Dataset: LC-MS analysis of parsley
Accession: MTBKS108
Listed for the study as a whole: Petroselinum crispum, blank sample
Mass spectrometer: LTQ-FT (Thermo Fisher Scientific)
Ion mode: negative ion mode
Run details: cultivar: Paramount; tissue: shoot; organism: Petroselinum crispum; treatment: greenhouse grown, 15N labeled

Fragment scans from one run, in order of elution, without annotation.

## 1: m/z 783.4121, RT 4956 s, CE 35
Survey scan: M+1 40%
#m/z|Abund
237.1719|50.8
238.1959|22.7
249.2485|22.4
250.2771|22.0
253.0927|6.7
454.2059|43.9
499.3173|5.0
508.2785|10.9
518.0693|11.2
738.5617|6.5
740.3724|11.6
748.5912|11.8
749.3387|7.0
750.3952|100.0

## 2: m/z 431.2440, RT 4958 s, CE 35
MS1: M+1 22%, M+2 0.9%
#m/z|Abund
145.0801|100.0
163.0696|4.2
269.0430|3.4
285.3223|7.1
413.2641|3.1

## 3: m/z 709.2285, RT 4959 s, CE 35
#m/z|Abund
279.3344|100.0
447.3531|12.9
471.2761|45.8
515.0457|28.0
691.4954|3.1

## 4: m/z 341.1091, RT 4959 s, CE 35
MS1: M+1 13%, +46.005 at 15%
#m/z|Abund
100.9654|7.7
112.9463|17.7
118.8776|13.4
130.9960|8.2
143.0107|15.9
160.8923|20.5
179.0165|100.0
183.0023|27.9
183.9673|11.2
184.9927|8.8
279.3028|9.0
297.2768|19.1
323.2725|37.5
325.2915|16.0

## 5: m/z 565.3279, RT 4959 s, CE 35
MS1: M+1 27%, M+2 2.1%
#m/z|Abund
270.1504|3.4
505.3022|100.0

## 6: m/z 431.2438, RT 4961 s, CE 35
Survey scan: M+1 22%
#m/z|Abund
145.0821|100.0
163.0562|3.5
285.2855|8.7
413.2962|2.9

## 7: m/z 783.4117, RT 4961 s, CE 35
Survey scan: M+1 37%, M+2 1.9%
#m/z|Abund
237.1903|62.9
249.1829|46.9
253.0995|4.1
271.1629|3.6
472.8762|4.7
499.1755|5.3
507.2331|4.6
517.3304|21.9
551.2714|4.8
695.3646|8.8
731.4016|4.5
737.6137|3.6
739.5106|2.1
749.3981|100.0

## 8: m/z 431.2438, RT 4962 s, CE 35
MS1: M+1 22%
#m/z|Abund
145.0233|100.0
145.9620|15.1
162.9885|3.0
285.1529|6.0
413.4523|2.2

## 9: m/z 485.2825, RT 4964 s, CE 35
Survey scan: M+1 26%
#m/z|Abund
280.1775|52.7
281.1775|6.3
386.1898|4.8
413.2201|9.6
421.3842|52.6
422.3240|13.8
427.2539|5.9
428.3128|25.7
429.3069|39.0
430.2924|8.0
455.3239|6.5
469.2997|100.0
470.3254|71.1
471.2784|11.4

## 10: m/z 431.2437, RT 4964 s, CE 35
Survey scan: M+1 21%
#m/z|Abund
144.9684|100.0
146.0041|8.2
163.0750|4.1
285.2175|5.7

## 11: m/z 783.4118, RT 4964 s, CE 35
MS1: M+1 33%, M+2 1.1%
#m/z|Abund
237.1123|55.0
249.2613|53.8
253.2046|7.4
271.1031|2.6
473.1788|4.2
499.3737|7.6
507.2230|3.7
517.3000|16.3
551.2773|2.5
695.3175|11.2
737.3864|9.3
749.4424|100.0
751.2296|2.9
764.5082|2.8

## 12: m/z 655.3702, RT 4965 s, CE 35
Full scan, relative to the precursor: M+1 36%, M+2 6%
#m/z|Abund
187.1156|6.0
249.1594|6.0
261.2656|2.3
405.2606|22.8
423.2372|100.0
493.4610|2.5
637.4120|3.7

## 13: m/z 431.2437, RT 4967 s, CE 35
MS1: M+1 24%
#m/z|Abund
144.9800|100.0
146.0790|6.0
163.0569|3.6
285.2582|6.9
413.3869|2.0

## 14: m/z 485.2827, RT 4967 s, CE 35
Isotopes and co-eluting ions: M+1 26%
#m/z|Abund
280.1293|55.0
281.1609|5.0
386.2714|3.7
413.2651|6.3
421.3694|44.5
422.3954|9.8
427.3467|8.3
428.2770|27.5
429.2744|36.4
430.3272|5.7
455.2775|4.7
469.2937|100.0
470.2766|69.5
471.2881|10.8

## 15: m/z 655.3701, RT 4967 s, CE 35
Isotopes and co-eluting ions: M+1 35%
#m/z|Abund
187.1099|4.5
249.2617|11.0
253.2456|2.4
261.2813|2.6
405.2576|24.4
423.2262|100.0
637.2635|2.7

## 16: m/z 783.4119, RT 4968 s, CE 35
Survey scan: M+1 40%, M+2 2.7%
#m/z|Abund
235.1432|4.1
237.1442|50.6
249.2554|30.8
253.0673|7.3
473.0848|2.3
499.3026|2.9
507.2331|8.7
517.2104|10.4
551.3530|3.8
678.0548|2.2
695.3744|8.0
731.4942|4.8
749.3075|100.0
765.1476|3.7

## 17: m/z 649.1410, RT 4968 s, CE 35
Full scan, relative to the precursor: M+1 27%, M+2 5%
#m/z|Abund
605.2640|100.0
607.2194|2.2
631.6024|2.8

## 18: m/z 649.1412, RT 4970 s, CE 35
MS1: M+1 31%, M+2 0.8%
#m/z|Abund
603.0846|5.7
605.1741|100.0
631.1453|4.7
633.8320|3.0

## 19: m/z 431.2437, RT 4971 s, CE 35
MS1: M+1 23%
#m/z|Abund
144.9604|100.0
146.0565|57.9
147.0862|9.8
162.9675|2.4
164.0769|2.4
286.3006|8.0
287.2652|3.0
387.0788|3.0
415.3341|3.2

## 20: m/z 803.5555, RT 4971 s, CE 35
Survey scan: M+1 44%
#m/z|Abund
553.2208|3.1
743.4678|100.0

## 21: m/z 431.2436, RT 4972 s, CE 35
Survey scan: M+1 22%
#m/z|Abund
144.9777|100.0
145.9959|57.6
147.0750|9.1
163.0843|4.1
164.1122|2.8
285.3357|3.9
286.2672|5.3
387.2276|2.1
414.3478|3.4
415.3728|2.3

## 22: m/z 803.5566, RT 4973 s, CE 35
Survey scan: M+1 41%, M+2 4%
#m/z|Abund
279.2006|3.2
553.5444|2.0
743.4938|100.0
785.8425|3.4

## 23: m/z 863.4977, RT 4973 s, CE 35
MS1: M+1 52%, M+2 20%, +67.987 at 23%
#m/z|Abund
261.2968|37.6
323.1434|90.2
342.9092|16.3
397.4407|14.7
541.1493|16.3
656.4621|11.6
731.1755|11.5
775.0045|18.5
803.8742|18.1
817.1408|41.7
818.7678|13.9
829.3961|13.9
843.0345|19.3
845.3895|100.0

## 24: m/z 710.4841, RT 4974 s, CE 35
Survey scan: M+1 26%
#m/z|Abund
279.2157|100.0
447.2371|17.0
448.3240|3.3
472.3316|3.2
515.9614|4.8
564.2485|4.6
565.4521|2.3
652.7739|2.3

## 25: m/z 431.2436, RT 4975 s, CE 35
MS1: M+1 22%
#m/z|Abund
144.9885|100.0
145.9693|58.4
147.0639|9.1
162.9795|3.4
163.9769|2.4
285.2663|4.4
286.2646|7.6
414.4653|2.3

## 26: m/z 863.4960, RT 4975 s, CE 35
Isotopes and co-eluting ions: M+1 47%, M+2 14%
#m/z|Abund
261.2174|15.1
323.2542|34.2
424.2086|18.1
469.5529|13.7
537.6610|16.1
595.4056|18.3
630.9770|10.9
656.8770|9.5
773.4785|15.5
789.9738|15.1
816.3301|14.8
817.2843|28.2
843.1064|27.3
845.4307|100.0

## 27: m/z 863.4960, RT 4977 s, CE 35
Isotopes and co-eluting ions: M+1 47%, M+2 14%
#m/z|Abund
304.9171|17.9
446.9973|13.6
544.9412|54.7
560.1939|16.8
575.3406|13.6
608.1397|17.9
631.5776|22.1
682.7374|11.5
716.7964|12.5
791.1518|11.5
820.1992|35.7
828.3741|100.0
843.9207|32.7
846.6039|74.6

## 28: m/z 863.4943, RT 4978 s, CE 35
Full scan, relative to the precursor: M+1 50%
#m/z|Abund
261.0416|23.5
323.2469|24.2
392.8893|22.0
630.2242|15.4
654.9484|15.0
657.3845|19.8
669.2242|18.8
695.2258|18.7
783.2279|23.6
817.0176|31.3
843.1364|22.8
843.9701|48.4
845.1601|100.0
845.8528|18.5

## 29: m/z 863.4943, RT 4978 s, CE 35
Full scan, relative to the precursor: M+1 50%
#m/z|Abund
261.2389|66.8
516.1157|14.6
525.2087|32.0
606.5847|21.3
611.1138|13.3
674.5833|41.2
725.1164|32.9
754.3548|20.0
768.5806|17.3
803.6548|13.3
816.0130|16.0
826.4577|15.9
846.5291|28.0
847.5749|100.0

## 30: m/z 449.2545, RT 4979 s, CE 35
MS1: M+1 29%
#m/z|Abund
280.7790|3.4
387.3779|2.8
405.3654|3.8
431.3814|100.0

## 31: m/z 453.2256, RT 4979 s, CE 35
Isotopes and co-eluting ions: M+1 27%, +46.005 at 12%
#m/z|Abund
144.9492|42.1
163.0957|11.7
255.2375|8.1
267.0951|3.2
287.2652|3.5
289.1939|17.4
305.1401|6.2
307.2061|39.7
333.3536|11.3
365.3504|2.9
390.9522|2.6
407.2773|8.5
409.3653|100.0
435.4776|3.4

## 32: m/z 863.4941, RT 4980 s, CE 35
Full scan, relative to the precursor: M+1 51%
#m/z|Abund
305.1308|25.0
322.1733|24.8
323.3573|40.7
349.2490|35.6
430.0824|34.6
545.3936|100.0
586.4603|22.8
604.3992|35.6
632.0485|23.7
695.9512|26.9
820.2870|40.8
828.3992|53.1
829.4649|42.5
847.3762|28.2

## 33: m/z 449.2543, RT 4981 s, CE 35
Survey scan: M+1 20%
#m/z|Abund
280.7329|3.0
405.1900|2.2
431.3172|100.0

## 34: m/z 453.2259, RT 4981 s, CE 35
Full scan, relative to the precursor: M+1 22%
#m/z|Abund
145.0608|41.9
162.9063|11.1
255.2058|14.9
287.1656|4.3
289.2771|21.6
305.2328|4.1
307.2168|33.7
315.3492|3.5
333.2823|6.8
389.4161|2.8
407.2604|5.3
409.3633|100.0
434.7515|2.2
435.4673|5.1

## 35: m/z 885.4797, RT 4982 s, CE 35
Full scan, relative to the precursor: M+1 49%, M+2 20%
#m/z|Abund
307.2096|2.5
409.2438|2.1
453.3513|100.0
668.7994|2.1

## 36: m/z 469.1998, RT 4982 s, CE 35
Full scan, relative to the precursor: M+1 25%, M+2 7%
#m/z|Abund
145.0281|28.8
163.0319|19.8
200.9372|3.3
267.0076|5.2
305.2463|8.6
321.1800|3.9
323.2606|29.3
349.2304|7.5
379.3342|3.2
422.9838|3.0
425.3062|100.0
426.3866|3.0
450.3098|8.1
451.1832|13.2

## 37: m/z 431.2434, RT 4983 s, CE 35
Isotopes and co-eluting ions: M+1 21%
#m/z|Abund
144.9187|100.0
163.0680|4.3
285.2827|8.7
413.3066|2.1

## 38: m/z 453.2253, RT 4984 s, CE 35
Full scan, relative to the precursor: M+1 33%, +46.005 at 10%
#m/z|Abund
145.0148|46.1
163.0516|11.7
255.2384|33.3
287.2979|5.8
289.2206|25.3
305.3737|6.2
307.2767|49.6
315.3312|2.2
333.1237|12.0
365.3336|2.5
391.3577|3.7
407.3499|9.3
409.2620|100.0
425.4109|2.9

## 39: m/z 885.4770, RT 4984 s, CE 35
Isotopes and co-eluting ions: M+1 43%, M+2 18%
#m/z|Abund
307.2614|2.5
409.3578|3.5
453.2333|100.0

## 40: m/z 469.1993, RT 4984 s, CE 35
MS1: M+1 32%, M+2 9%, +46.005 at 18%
#m/z|Abund
145.0790|21.2
162.9702|14.3
200.9061|3.3
303.1487|3.0
305.2674|19.8
321.0548|2.9
323.3077|26.6
349.1954|7.9
381.3609|2.8
406.8055|2.9
423.2294|2.9
425.2776|100.0
450.4294|5.3
451.3025|14.5

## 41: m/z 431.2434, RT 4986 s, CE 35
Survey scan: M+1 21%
#m/z|Abund
144.9399|100.0
163.0277|5.7
285.2734|9.0
413.3848|3.1

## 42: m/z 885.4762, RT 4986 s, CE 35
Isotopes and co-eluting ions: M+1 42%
#m/z|Abund
453.2270|100.0

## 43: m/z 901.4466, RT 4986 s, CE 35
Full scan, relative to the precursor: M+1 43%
#m/z|Abund
323.2354|5.1
425.2860|3.1
439.4220|2.7
469.2401|100.0
755.3692|5.0
856.9745|2.1
883.2610|5.2

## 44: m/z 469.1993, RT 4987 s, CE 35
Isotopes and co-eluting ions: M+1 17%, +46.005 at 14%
#m/z|Abund
145.0520|19.5
162.9357|13.5
200.9949|3.8
305.2713|9.9
321.1438|4.9
323.2529|18.6
325.1624|3.7
349.0524|5.0
381.3929|3.0
406.9185|3.6
409.1704|2.7
425.2308|100.0
450.2505|5.2
451.4666|9.4

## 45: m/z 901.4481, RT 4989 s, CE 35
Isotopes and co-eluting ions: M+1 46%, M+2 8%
#m/z|Abund
321.1802|2.2
323.2533|2.3
469.2576|100.0
755.4125|6.8

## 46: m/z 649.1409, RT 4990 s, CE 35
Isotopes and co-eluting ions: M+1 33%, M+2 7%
#m/z|Abund
588.2616|2.8
605.2450|100.0
631.3062|2.5

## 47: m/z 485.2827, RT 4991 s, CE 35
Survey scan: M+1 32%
#m/z|Abund
280.1769|54.2
281.3282|5.2
413.2741|6.9
421.3770|48.3
422.4253|13.0
427.3764|10.0
428.3346|20.4
429.3093|41.9
430.4589|7.2
455.3134|4.9
467.4269|6.0
469.2921|100.0
470.2975|72.4
471.3779|10.1

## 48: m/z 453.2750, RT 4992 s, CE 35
#m/z|Abund
145.0840|5.0
197.0418|2.2
255.2194|100.0
289.1499|2.6
307.2163|4.3
409.2581|11.9

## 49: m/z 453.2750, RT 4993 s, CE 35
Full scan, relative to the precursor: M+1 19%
#m/z|Abund
145.0773|3.0
197.0101|2.3
255.2902|100.0
307.3453|2.8
409.3708|6.1

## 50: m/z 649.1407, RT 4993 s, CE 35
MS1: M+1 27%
#m/z|Abund
588.2593|2.9
589.2820|2.3
605.1761|100.0

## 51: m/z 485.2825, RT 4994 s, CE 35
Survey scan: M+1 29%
#m/z|Abund
280.1362|38.2
281.1957|6.8
386.1722|5.4
413.3518|6.4
421.3314|36.5
422.4159|10.4
427.3153|7.0
428.2664|21.3
429.2713|28.6
430.3873|5.0
455.2609|7.1
469.2994|100.0
470.2582|54.1
471.3169|8.6

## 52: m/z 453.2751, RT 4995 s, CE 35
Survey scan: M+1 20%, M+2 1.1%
#m/z|Abund
255.2632|100.0
409.2940|2.5

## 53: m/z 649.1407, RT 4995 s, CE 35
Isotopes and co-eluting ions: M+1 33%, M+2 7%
#m/z|Abund
605.1077|100.0

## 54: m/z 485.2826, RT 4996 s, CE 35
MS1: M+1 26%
#m/z|Abund
280.1490|39.6
386.3204|5.1
413.2625|8.5
421.3708|46.0
422.4591|9.9
427.1960|4.9
428.2791|24.2
429.3142|36.8
430.3852|7.9
455.3685|5.9
467.3902|5.8
469.3126|100.0
470.3641|66.5
471.4185|13.2

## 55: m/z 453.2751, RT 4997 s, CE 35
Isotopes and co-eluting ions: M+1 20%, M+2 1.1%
#m/z|Abund
145.0067|29.7
153.0669|8.3
163.0495|14.5
197.0837|100.0
198.1168|16.2
215.0599|68.6
257.2533|8.6
305.1911|9.6
307.0496|39.3
308.3080|12.3
391.2232|27.0
392.2861|26.7
409.3495|44.8
410.3305|75.3

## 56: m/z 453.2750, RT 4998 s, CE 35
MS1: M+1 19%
#m/z|Abund
197.1141|3.1
215.1361|2.7
255.2317|100.0
410.2607|3.2

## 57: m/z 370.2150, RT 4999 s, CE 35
#m/z|Abund
149.0644|10.4
202.0695|24.3
205.1522|14.4
220.1457|13.5
226.9352|22.9
228.1377|61.5
229.0924|9.1
255.0941|16.5
257.1388|10.0
285.2993|12.4
313.2818|7.7
342.3807|24.5
352.3666|100.0
355.2451|13.5

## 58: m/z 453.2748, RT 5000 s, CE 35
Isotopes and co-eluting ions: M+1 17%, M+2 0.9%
#m/z|Abund
197.0822|3.0
215.0822|2.9
255.2672|100.0
256.2581|80.0

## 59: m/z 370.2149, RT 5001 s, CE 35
#m/z|Abund
149.0645|16.9
202.0511|25.0
203.1494|11.4
205.1628|20.9
219.1186|9.8
220.2195|19.2
228.1307|83.7
229.1801|13.5
255.1226|14.5
285.2271|13.9
342.1504|43.1
351.4136|50.5
352.3366|100.0
355.3108|24.2

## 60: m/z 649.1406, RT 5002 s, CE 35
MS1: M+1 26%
#m/z|Abund
563.9101|2.5
570.0950|2.3
573.9677|2.3
584.8925|3.6
594.4576|2.6
595.3531|3.4
604.4035|3.1
606.1944|100.0
609.4104|2.2
631.5754|3.8
632.6082|3.5

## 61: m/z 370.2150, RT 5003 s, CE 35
#m/z|Abund
149.0256|25.8
202.2151|26.7
203.2329|10.6
205.0388|18.7
219.2025|15.7
220.2378|14.7
227.0656|14.0
228.1380|68.9
229.1984|14.3
285.1433|12.0
342.3050|28.8
351.4052|23.4
352.3095|100.0
355.2954|17.0

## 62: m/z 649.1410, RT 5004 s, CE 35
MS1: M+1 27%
#m/z|Abund
215.1517|3.3
441.1409|2.4
478.2598|2.5
514.2302|2.1
605.5412|21.1
606.2932|100.0
608.4786|3.8
631.1196|10.0
631.9598|7.0

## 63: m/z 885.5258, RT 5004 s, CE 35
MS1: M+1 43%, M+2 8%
#m/z|Abund
361.3408|5.6
453.3445|100.0
481.3568|6.9
485.2375|5.9
558.3414|5.5
623.1415|6.5
649.6507|6.0
777.1367|6.8
817.6149|8.3
820.8420|12.3
825.4437|7.7
841.0349|7.7
867.3624|6.8
871.5405|20.6

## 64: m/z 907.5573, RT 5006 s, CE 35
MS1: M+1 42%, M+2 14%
#m/z|Abund
255.2477|4.6
431.2120|2.6
453.2338|100.0
550.9938|5.8
651.2714|5.6
759.2962|3.4
777.9127|7.5
829.2452|4.3
840.5707|2.5
843.0666|12.9
861.0312|2.4
861.6809|3.6
863.2244|3.4
867.0435|7.6

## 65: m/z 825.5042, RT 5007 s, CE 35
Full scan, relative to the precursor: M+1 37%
#m/z|Abund
455.1115|13.0
462.3124|15.6
565.4355|36.5
619.7921|15.9
677.2899|21.7
689.3799|20.8
729.3747|12.1
741.0020|21.0
746.8815|10.9
759.8190|27.8
765.4864|100.0
780.0446|17.5
781.0290|13.0
807.4938|54.0

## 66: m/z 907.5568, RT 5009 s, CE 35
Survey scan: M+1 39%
#m/z|Abund
453.4423|100.0
461.2712|8.1
477.0850|4.3
699.4267|12.2
713.2269|6.4
715.3220|11.4
731.3033|5.1
829.6249|5.9
861.2771|10.7
861.8940|7.6
875.3605|13.0
887.4142|11.2
888.9692|15.2
889.5732|5.9

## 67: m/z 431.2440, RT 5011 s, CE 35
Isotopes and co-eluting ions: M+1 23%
#m/z|Abund
144.9814|100.0
162.9842|6.4
285.2273|8.4
413.3195|3.1

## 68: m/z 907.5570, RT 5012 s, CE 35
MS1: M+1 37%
#m/z|Abund
453.3421|100.0
503.8521|7.4
578.6540|5.0
664.5346|5.3
687.4922|6.5
700.4241|9.3
729.2386|6.1
819.5865|7.4
829.0279|18.6
846.9374|11.2
871.7805|5.3
873.2304|12.0
887.0560|8.7
889.0406|8.8

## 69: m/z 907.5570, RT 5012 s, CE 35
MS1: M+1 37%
#m/z|Abund
312.2809|18.7
425.3174|55.7
454.3737|100.0
578.1051|83.2
581.4705|55.5
596.3389|44.4
664.4345|33.2
704.2898|38.9
723.4534|25.1
726.2453|36.6
729.1435|58.5
732.0677|18.8
864.0135|46.0
864.8348|19.0

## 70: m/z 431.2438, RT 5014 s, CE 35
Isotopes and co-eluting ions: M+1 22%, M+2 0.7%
#m/z|Abund
144.9470|100.0
163.0215|5.9
285.3184|7.6

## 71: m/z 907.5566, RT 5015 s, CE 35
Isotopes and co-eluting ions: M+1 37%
#m/z|Abund
282.9133|9.4
432.5191|13.9
446.8108|7.7
453.0872|10.1
454.0667|100.0
520.4094|8.5
590.6570|14.1
636.6639|14.9
705.2922|9.3
714.6494|10.9
738.0892|7.7
845.1401|20.9
848.5308|22.0
876.3973|9.3

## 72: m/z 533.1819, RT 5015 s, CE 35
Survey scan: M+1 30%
#m/z|Abund
178.0771|7.3
192.9570|100.0
339.1439|17.3
341.1238|3.4
481.4440|2.5
486.3367|2.3
489.2325|6.5
491.3115|2.8
497.0916|5.7
515.3414|4.6
517.3449|2.4

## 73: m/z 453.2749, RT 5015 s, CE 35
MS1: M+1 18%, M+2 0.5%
#m/z|Abund
196.9934|2.1
255.2986|61.9
256.3158|59.2
257.2347|100.0
437.3129|2.9

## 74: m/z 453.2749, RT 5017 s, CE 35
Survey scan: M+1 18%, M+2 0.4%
#m/z|Abund
197.0358|2.1
255.2242|100.0

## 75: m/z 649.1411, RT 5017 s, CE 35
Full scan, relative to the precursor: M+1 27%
#m/z|Abund
605.2130|100.0

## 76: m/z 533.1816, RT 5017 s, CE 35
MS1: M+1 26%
#m/z|Abund
193.0637|100.0
339.2524|19.8
488.2794|2.2
497.0864|2.0
514.5048|2.4
515.4367|2.1
516.8505|3.1

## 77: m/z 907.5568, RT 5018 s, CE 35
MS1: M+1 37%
#m/z|Abund
335.3670|20.7
360.1438|37.5
453.1403|39.7
454.4023|100.0
608.2614|52.2
708.7222|47.4
784.5466|38.3
792.3780|11.6
862.5534|53.9
864.2477|17.4
886.7817|13.1
890.3600|14.6
902.2891|23.7

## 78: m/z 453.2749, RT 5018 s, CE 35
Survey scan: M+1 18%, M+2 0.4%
#m/z|Abund
197.0553|2.6
215.1766|2.3
255.2568|73.2
256.3214|100.0
257.2592|74.3

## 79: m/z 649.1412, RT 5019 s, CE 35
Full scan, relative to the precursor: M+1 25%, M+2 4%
#m/z|Abund
605.2163|100.0
630.7269|2.6

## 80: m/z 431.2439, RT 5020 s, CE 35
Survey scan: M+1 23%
#m/z|Abund
144.9990|100.0
145.9755|20.5
162.9836|4.4
285.2342|5.6
286.2919|2.6

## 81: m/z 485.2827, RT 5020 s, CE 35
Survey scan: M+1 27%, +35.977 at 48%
#m/z|Abund
280.2365|41.9
281.2170|6.7
386.1386|6.1
413.3476|7.7
421.3239|54.2
422.2680|12.1
427.2502|8.3
428.2600|28.2
429.2274|36.7
430.3194|12.7
455.3729|5.2
469.2942|100.0
470.3250|68.6
471.4684|10.2

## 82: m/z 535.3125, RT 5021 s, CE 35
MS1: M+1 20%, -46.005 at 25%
#m/z|Abund
193.0768|4.3
194.1176|8.5
253.1840|46.5
300.1796|2.8
467.2526|2.2
489.2160|100.0
517.3979|5.8

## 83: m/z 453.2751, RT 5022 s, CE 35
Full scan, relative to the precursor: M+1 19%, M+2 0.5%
#m/z|Abund
255.2578|100.0

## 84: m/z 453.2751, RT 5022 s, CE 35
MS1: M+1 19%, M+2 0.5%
#m/z|Abund
197.0715|2.1
255.2910|50.6
256.2528|100.0

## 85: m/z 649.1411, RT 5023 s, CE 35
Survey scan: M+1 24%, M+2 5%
#m/z|Abund
589.3268|2.1
605.1788|100.0
630.7765|3.6

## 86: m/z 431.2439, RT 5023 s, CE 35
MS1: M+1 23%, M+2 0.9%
#m/z|Abund
144.9694|100.0
145.9689|11.9
163.0489|3.6
285.2788|4.6
413.3606|2.0

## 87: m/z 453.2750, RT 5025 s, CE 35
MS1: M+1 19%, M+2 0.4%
#m/z|Abund
256.2784|100.0

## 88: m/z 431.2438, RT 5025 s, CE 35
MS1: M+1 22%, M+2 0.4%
#m/z|Abund
144.9901|100.0
146.0667|11.8
163.0659|3.4
285.2080|5.1
413.4865|2.1

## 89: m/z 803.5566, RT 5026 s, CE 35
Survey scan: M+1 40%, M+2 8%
#m/z|Abund
279.3006|3.5
743.4579|100.0

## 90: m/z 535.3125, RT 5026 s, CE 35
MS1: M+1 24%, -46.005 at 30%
#m/z|Abund
253.2784|61.2
299.1770|2.6
300.2025|11.5
344.1251|3.1
467.8168|2.3
473.3557|2.5
488.5859|24.7
489.2055|100.0
491.4669|5.7
499.2752|5.6
517.2953|3.3

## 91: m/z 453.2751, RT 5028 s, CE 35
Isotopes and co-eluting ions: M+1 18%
#m/z|Abund
196.9899|3.3
255.2670|65.4
256.2427|100.0
